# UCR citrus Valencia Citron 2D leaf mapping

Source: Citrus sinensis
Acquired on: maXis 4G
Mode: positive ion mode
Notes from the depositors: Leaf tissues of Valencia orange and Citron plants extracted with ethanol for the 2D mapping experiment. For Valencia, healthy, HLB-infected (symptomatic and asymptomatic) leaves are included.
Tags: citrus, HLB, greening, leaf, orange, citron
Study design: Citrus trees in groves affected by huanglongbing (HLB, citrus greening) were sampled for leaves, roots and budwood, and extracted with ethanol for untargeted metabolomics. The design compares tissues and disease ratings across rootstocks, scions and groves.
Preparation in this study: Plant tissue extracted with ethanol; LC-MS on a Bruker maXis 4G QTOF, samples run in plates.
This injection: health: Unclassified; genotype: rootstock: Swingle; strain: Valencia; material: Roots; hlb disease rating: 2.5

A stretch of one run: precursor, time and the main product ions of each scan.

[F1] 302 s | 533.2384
533.233 100
161.057 37
515.233 36
395.188 31
419.190 30
455.202 27
369.198 27
231.133 24
413.201 22
221.092 22
185.094 21
255.130 21
429.225 21
261.106 19
289.166 19
437.198 19
516.227 19
199.121 18
133.062 18
431.209 17
249.113 17
111.984 16
265.129 16
313.182 16
183.110 15
197.096 15
203.143 15
370.211 15

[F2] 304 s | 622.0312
622.033 100
361.232 11
585.353 9
577.675 7
558.002 7
311.951 7
224.938 6
364.185 6
365.135 6
605.349 6
319.256 5
283.159 5
297.118 5
475.991 5
282.158 5
289.944 5
267.100 5
290.930 5
291.937 5
459.136 5
477.077 5
157.100 5
265.944 5
455.956 5
182.967 4
331.950 4
611.517 4
269.934 4

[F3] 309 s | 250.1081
134.062 100
174.000 14
133.050 13
135.004 13
184.977 10
79.052 9
204.970 9
98.975 9
99.045 9
250.111 9
151.029 8
174.901 8
220.993 8
186.023 8
215.026 8
152.070 6

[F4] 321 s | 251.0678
251.069 100
115.045 5
150.053 3
101.062 3

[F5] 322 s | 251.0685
251.069 100
232.104 1
76.053 1
116.053 1
244.092 1
83.084 1
135.065 1
217.151 1
134.061 1
227.219 1
106.067 1

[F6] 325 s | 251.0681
251.068 100
134.061 5
135.063 2
133.955 1
152.067 1
201.826 1
116.061 1
93.070 1
173.091 1

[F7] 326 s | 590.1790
371.105 100
476.140 98
266.072 41
275.075 28
380.108 27
477.142 19
478.651 19
229.087 17
303.055 17
121.029 14
372.108 13
321.062 11
479.156 11
362.098 10
257.064 7
285.044 6
340.088 6
479.652 6
365.110 5
267.072 4
531.130 4
211.077 4
230.089 4
513.122 3

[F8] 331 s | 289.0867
275.076 100
266.070 99
229.087 77
257.063 32
251.069 31
175.039 24
187.040 22
201.059 21
211.082 17
161.037 14
269.074 12
278.080 12
170.046 10
285.041 9
248.058 8
271.156 8
159.196 7
276.084 7
271.785 7
153.070 7
259.069 7
267.264 7
129.068 6
275.141 6
211.052 6
134.019 6
168.062 6
286.939 6

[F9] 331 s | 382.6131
371.105 100
266.071 94
275.077 31
257.062 25
380.112 21
303.059 12
362.097 10
213.059 9
372.108 9
314.145 9
285.036 9
170.044 9
183.085 9
229.090 8
275.003 8
153.069 7
306.081 7
196.049 7
276.888 7
167.070 7
345.127 6
259.097 6
248.218 6
345.207 6
373.103 6
187.077 6
223.043 6
281.080 6

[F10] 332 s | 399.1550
134.059 100
399.155 48
152.071 26
234.116 14
135.062 13
116.049 6
269.088 6
212.071 5
366.083 5
131.050 5
213.069 5
349.057 5
136.071 4
271.167 4
177.027 4
213.160 4
281.096 4
131.084 4
245.087 4
336.997 4
323.237 4
362.159 4
313.059 4
372.747 4
231.063 3
194.095 3
198.091 3
159.075 3

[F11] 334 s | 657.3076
657.310 100
413.178 14
453.211 7
227.091 6
187.098 6
414.184 4
245.134 3
267.119 3
169.088 3
209.079 3
130.023 2
356.967 2
229.087 1
129.062 1
374.142 1
413.857 1
612.093 1
655.217 1
126.106 1
249.806 1
619.330 1
191.068 1
337.120 1
415.189 1
569.353 1
639.485 1
654.808 1
393.091 1

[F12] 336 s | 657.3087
657.310 100
413.178 14
453.209 9
245.140 5
227.088 5
187.098 3
454.217 3
227.129 2
414.173 2
600.256 2
415.188 2
182.096 2
267.134 2
431.228 2
413.123 1
209.077 1
319.101 1
186.073 1
285.051 1
169.084 1
429.719 1
239.079 1
549.235 1
333.255 1
395.176 1
133.060 1
228.095 1
455.192 1

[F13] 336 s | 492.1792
264.101 100
282.110 21
251.068 17
283.107 5
245.077 5
269.079 5
305.132 4
490.231 4
298.126 3

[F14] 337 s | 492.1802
489.228 100
264.098 96
490.227 41
445.233 19
251.068 18
401.249 16
265.105 15
282.110 13
490.155 10
446.236 9
267.099 7
373.181 7
261.183 7
402.254 7
158.065 5
157.073 5
193.066 5
269.085 5
159.070 4
264.043 4
296.118 4
286.072 4
244.051 4
252.091 4
445.186 4
488.286 4
368.171 3
446.134 3

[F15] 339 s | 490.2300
490.229 100
445.233 44
401.246 29
373.181 23
402.248 14
446.233 10
374.181 9
427.221 8
259.094 7
447.236 7
272.055 7
487.344 5
399.216 5
471.202 5
373.140 4
329.187 4
273.054 4
266.300 3
354.145 3
425.112 3
257.080 3
487.286 3
232.185 3
207.103 3
264.096 3
488.331 3
95.087 3
175.038 3

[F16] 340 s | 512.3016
512.299 100
281.081 34
251.068 10
299.099 9
229.098 8
252.068 8
282.082 8
441.666 7
220.941 5
455.189 5
112.086 5
175.038 5
305.063 5
152.070 5
283.095 5
510.352 5
358.887 5
222.138 4
306.042 4
328.960 4
234.072 4
240.137 4
343.149 4
496.140 4
247.120 4
300.092 4
377.249 4
435.271 4

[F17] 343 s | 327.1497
270.077 100
327.152 46
242.082 43
268.061 36
228.067 31
291.194 27
271.078 17
207.139 16
325.253 12
256.059 11
243.084 10
229.070 9
227.062 9
83.049 8
189.128 8
285.109 8
297.115 7
241.078 6
196.078 6
269.069 6
311.119 5
257.081 5
239.072 5
151.075 5
214.084 5
200.071 5
255.056 5
292.200 5

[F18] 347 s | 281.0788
281.079 100
181.088 2
224.104 1
196.110 1
266.157 1
180.082 1
264.142 1
171.155 1

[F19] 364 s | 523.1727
265.084 100
281.078 23
266.088 14
299.090 7
282.081 3

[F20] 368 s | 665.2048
536.161 100
416.121 79
536.662 58
296.082 41
259.096 32
287.076 28
410.124 27
407.116 22
537.160 20
333.066 18
425.129 17
305.085 12
315.052 10
278.071 10
243.066 9
417.125 7
537.662 7
241.085 5
411.127 4
573.143 4
217.049 4
205.047 3
260.103 3
557.177 3
426.127 3
334.066 3

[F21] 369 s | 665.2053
536.156 100
536.663 78
416.121 77
407.120 33
259.097 31
243.065 30
537.165 28
287.078 26
278.069 24
333.067 24
296.081 20
337.133 17
426.128 14
217.053 14
349.101 11
425.124 11
337.165 11
315.054 11
205.044 9
287.048 9
291.092 9
305.088 9
411.034 9
410.170 8
316.056 8
545.666 8
330.048 7
277.315 7

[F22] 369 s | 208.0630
176.043 100
185.047 56
208.060 26
167.039 21
166.920 17
185.103 14
194.059 13
181.065 12
199.057 12
156.028 11
173.023 11
98.985 10
198.055 9
175.025 8
174.108 8
188.051 7
195.142 5

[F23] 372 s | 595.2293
337.104 100
337.142 60
338.111 18
338.143 16
185.025 12
163.191 6
313.044 5
273.119 5
335.137 5
281.087 4
347.157 4
337.034 4
255.120 4
300.973 4
336.040 4
339.107 4
244.097 4
334.081 4
369.009 4
161.137 4
432.071 4
173.086 3
250.935 3
303.060 3
567.180 3
299.096 3
351.077 3
351.170 3

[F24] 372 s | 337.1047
337.107 100
310.067 9
335.210 9
123.087 6
310.102 6
307.089 6
251.028 6
335.126 6
278.155 5
324.924 5
149.061 4
155.973 4
205.052 4
270.069 4
284.052 4
190.878 4
322.085 3
173.983 3
188.971 3
253.125 3
268.902 3
325.093 3
326.100 3
81.069 3
93.069 3
159.115 3
203.171 3
211.057 3

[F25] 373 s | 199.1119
199.110 100
157.063 21
129.068 18
184.090 16
158.070 10
183.082 10
167.029 10
185.050 9
128.060 9
185.073 8
171.085 7
140.151 6
155.051 6
165.066 6
142.076 6
168.052 6
155.085 5
169.068 5
185.093 5
170.075 5
176.022 5
83.049 4
144.054 4
148.977 4
187.040 4
134.105 4

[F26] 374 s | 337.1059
337.106 100
298.072 7
297.112 7
213.133 6
299.101 6
307.018 5
322.112 5
310.069 5
140.065 4
292.950 4
130.881 4
216.066 4
295.093 4
325.094 4
284.054 4
113.062 4
269.064 3
322.031 3
282.155 3
318.120 3
335.114 3
203.058 3
325.029 3
159.040 3
185.083 3
296.058 3
315.054 3
213.058 3

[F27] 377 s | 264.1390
131.049 100
264.138 26
134.094 13
132.051 12
189.057 5
103.057 4

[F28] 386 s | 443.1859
199.112 100
200.113 22
203.071 21
146.067 10
199.072 9
175.040 8
334.035 8
182.077 7
374.212 7
171.079 7
204.067 7
245.079 7
144.953 6
217.090 6
169.061 6
145.097 5
170.072 5
269.122 5
134.996 5
233.088 5
143.087 5
174.196 5
246.079 5
81.068 5
298.136 5
185.096 5
195.041 5
376.195 5

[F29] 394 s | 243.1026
243.099 100
189.056 84
121.063 26
131.048 17
201.052 17
227.066 13
173.062 12
159.045 11
229.088 10
132.060 10
186.020 10
157.056 9
105.033 9
213.057 9
215.070 7
93.071 7
133.021 7
144.051 7
241.085 7
111.083 6
187.111 6
198.116 6
108.043 5
151.160 5
165.070 5
199.068 5
183.092 5
201.092 5

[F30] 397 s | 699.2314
376.114 100
346.106 47
377.118 22
324.123 21
347.110 18
354.134 15
325.123 11
671.198 5
395.138 5
229.092 5
326.125 5
446.108 5
398.051 5
671.148 4
256.064 4
294.081 4
641.112 4
398.103 4
159.120 4
267.085 4
351.041 4
418.158 4
672.121 3
394.127 3
559.693 3

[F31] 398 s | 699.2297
376.114 100
324.124 80
346.104 73
325.128 34
377.116 28
416.103 18
294.073 16
624.191 15
376.062 14
641.036 13
669.115 13
670.983 13
672.113 13
373.094 12
381.148 12
457.675 12
230.091 11
235.084 11
245.125 11
263.227 11
399.044 11
418.228 10
575.058 10
671.184 10
375.249 10
457.169 10
346.049 9
378.127 9

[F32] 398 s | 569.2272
286.071 100
569.232 61
258.077 46
288.081 35
287.076 33
181.090 29
266.157 28
551.232 18
196.117 17
567.322 16
274.071 15
245.110 15
352.121 15
257.064 15
266.128 14
268.159 14
243.043 13
259.078 13
273.060 13
85.067 13
282.154 13
567.261 12
228.059 11
291.083 11
449.153 11
311.129 11
465.166 11
280.091 11

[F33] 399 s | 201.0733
201.070 100
178.057 88
187.064 70
169.054 37
153.076 27
192.070 24
93.068 22
196.159 21
103.040 18
128.947 18
112.120 17
189.060 16
176.050 15
173.090 14
141.069 12
158.066 8

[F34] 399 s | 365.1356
365.136 100
335.125 13
335.168 4
134.094 3
363.263 2
173.096 2
361.072 2
119.956 2
337.859 2
349.135 2
354.124 2
212.970 2
321.236 2
323.166 2
329.152 2
363.134 2
336.128 2
343.072 1
353.939 1
151.109 1
248.064 1

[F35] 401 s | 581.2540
581.256 100
337.143 28
337.105 13
338.139 7
579.253 5
355.136 4
338.105 3
267.101 2
578.306 2
561.300 2
285.104 1
187.098 1
378.156 1
133.034 1
334.163 1
395.177 1
423.072 1
463.706 1
229.087 1
245.119 1
459.165 1
209.084 1
395.137 1
573.209 1
281.092 1
127.075 1
136.076 1
457.099 1

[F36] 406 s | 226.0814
175.035 100
203.067 79
159.042 63
214.062 61
187.043 45
213.056 42
142.079 33
173.099 33
186.056 32
115.055 31
129.996 31
221.073 31
152.033 29
173.062 27
182.048 27
166.071 25
185.051 25
215.073 24
138.034 22
202.046 21
204.793 21
207.833 20
167.089 19
181.951 18
212.066 16
189.052 16
209.110 15
215.032 15

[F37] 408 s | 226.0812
203.065 100
175.040 85
187.039 74
159.043 72
201.057 45
187.076 40
214.058 37
185.054 35
212.070 32
153.072 30
169.060 27
226.079 27
158.047 22
85.064 21
106.039 20
165.072 20
202.048 19
147.045 18
213.065 18
214.089 18
200.050 17
224.078 17
111.979 17
168.053 17
168.082 17
186.979 17
198.039 15
199.066 15

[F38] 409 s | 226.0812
175.037 100
159.044 44
173.063 32
187.037 30
213.058 30
131.049 25
224.075 22
105.033 19
214.061 19
189.052 19
183.077 18
185.063 17
173.095 15
177.884 15
141.127 13
157.106 13
186.114 12
215.111 12
212.074 11
116.979 11
117.074 11
142.921 11
187.076 11
198.074 11
211.064 10
131.975 9
113.965 9
142.935 9

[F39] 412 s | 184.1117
184.112 100
179.048 29
97.967 20
159.967 18
168.077 12
169.088 12
117.980 12
141.963 11
172.090 11
102.969 11
161.013 10
118.942 9
163.004 8
167.042 8
161.035 8
170.040 8
177.986 7
114.955 7
179.003 7
74.950 6
149.983 6
182.046 5
115.986 4
162.905 4

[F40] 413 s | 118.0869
118.087 100
106.991 11

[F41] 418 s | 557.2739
557.275 100
272.055 45
555.212 38
161.062 32
395.181 31
353.172 23
274.068 22
273.059 17
244.056 14
555.270 14
455.207 14
267.163 14
231.055 13
396.189 13
245.058 11
393.204 11
411.219 11
236.145 11
253.163 11
337.151 11
259.099 10
274.093 10
361.144 10
95.052 10
171.111 10
259.118 9
275.145 9
335.141 9

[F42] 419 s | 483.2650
200.107 100
201.112 15
272.057 14
252.071 9
184.075 8
268.172 8
244.065 7
182.094 7
251.065 7
194.098 6
158.062 6
132.045 5
286.082 5
143.075 5
196.111 5
483.265 5
471.183 4
157.090 4
408.103 4
169.093 3
172.109 3
197.107 3
201.051 3
212.109 3
395.204 3

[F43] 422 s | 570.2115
570.214 100
338.100 48
313.140 46
310.107 35
257.085 35
288.090 15
314.148 14
313.277 13
287.079 13
259.098 12
339.103 12
498.215 11
554.227 8
368.113 8
311.109 8
567.238 8
259.055 7
273.062 7
289.114 7
266.148 7
286.073 7
455.737 7
485.136 6
145.055 6
242.046 6
243.053 6
254.047 6
268.168 6

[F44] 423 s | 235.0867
175.034 100
184.041 60
203.064 41
212.073 20
235.083 18
194.062 17
205.053 11
155.083 9
98.987 9
204.072 9
145.024 9
166.031 9
161.137 9
203.028 9
175.223 8
185.022 7
226.282 7
219.034 7
223.103 7
160.124 6
214.753 6
214.050 6
224.083 6
227.065 6
217.193 5
183.072 5
206.093 5
228.082 5

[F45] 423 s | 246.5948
189.054 100
234.066 44
215.081 28
184.041 25
193.041 25
206.036 22
214.059 21
241.056 20
213.062 15
190.055 15
202.049 14
245.080 14
196.044 14
194.030 12
127.945 12
113.964 11
128.059 11
205.027 10
224.081 10
232.985 10
128.952 10
203.081 10
141.072 9
159.037 9
175.036 9
112.973 9
114.967 9
227.065 9

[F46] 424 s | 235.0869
184.040 100
175.034 81
203.065 43
235.088 36
224.079 36
184.018 27
166.024 25
176.056 23
212.070 20
157.017 17
219.960 17
198.057 16
206.257 15
193.123 15
213.056 14
146.960 14
143.084 13
225.068 13
226.074 13
229.995 13
114.970 13
207.101 13
211.017 13
193.030 12
142.034 12
152.064 12
215.077 11
194.058 11

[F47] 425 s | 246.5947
189.052 100
245.079 90
241.051 76
131.050 72
203.068 46
201.041 41
110.032 40
138.989 40
245.017 39
225.059 35
191.058 30
194.062 29
188.971 25
163.152 24
184.973 24
187.020 23
190.138 22
229.067 22
213.093 20
190.085 18

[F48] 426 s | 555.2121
555.212 100
272.056 57
274.072 34
244.059 26
275.077 19
273.061 17
313.146 11
310.117 11
257.080 11
537.222 10
298.075 10
338.096 8
266.151 7
205.091 7
324.121 6
481.171 6
230.875 6
296.107 6
243.892 6
259.050 6
441.119 6
237.083 5
175.045 5
308.054 5
147.078 5
241.091 5
282.127 5
248.112 5

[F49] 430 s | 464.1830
464.186 100
265.084 62
222.084 12
229.088 11
233.079 9
431.188 7
330.109 7
299.078 6
337.078 6
389.189 6
195.000 6
368.112 6
376.998 6
143.083 6
271.130 6
429.285 6
200.123 5
223.096 5
266.092 5
152.043 5
407.227 5
447.331 5
230.090 4
417.172 4
324.839 4
161.125 4
195.058 4
196.055 4

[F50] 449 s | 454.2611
454.261 100
292.117 42
121.027 22
165.068 20
180.066 19
293.118 14
86.024 11
233.082 11
229.083 10
237.093 10
437.186 10
306.160 9
181.068 9
300.109 9
276.122 9
345.124 9
409.200 9
438.201 9
182.069 8
353.165 8
160.123 8
277.129 8
331.131 8
173.093 8
234.100 8
311.121 8
351.174 7
443.265 7

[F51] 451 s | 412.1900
229.086 100
184.114 87
230.093 12
185.115 12
169.089 8
213.049 7
168.082 6
367.181 6
186.074 6
204.134 5
214.057 5
271.093 4
183.100 4
342.119 4
412.189 4
182.108 4
185.057 4
189.061 4
215.066 3
152.066 3
159.041 3
222.957 3
410.500 3
121.032 3
166.064 3
237.131 3
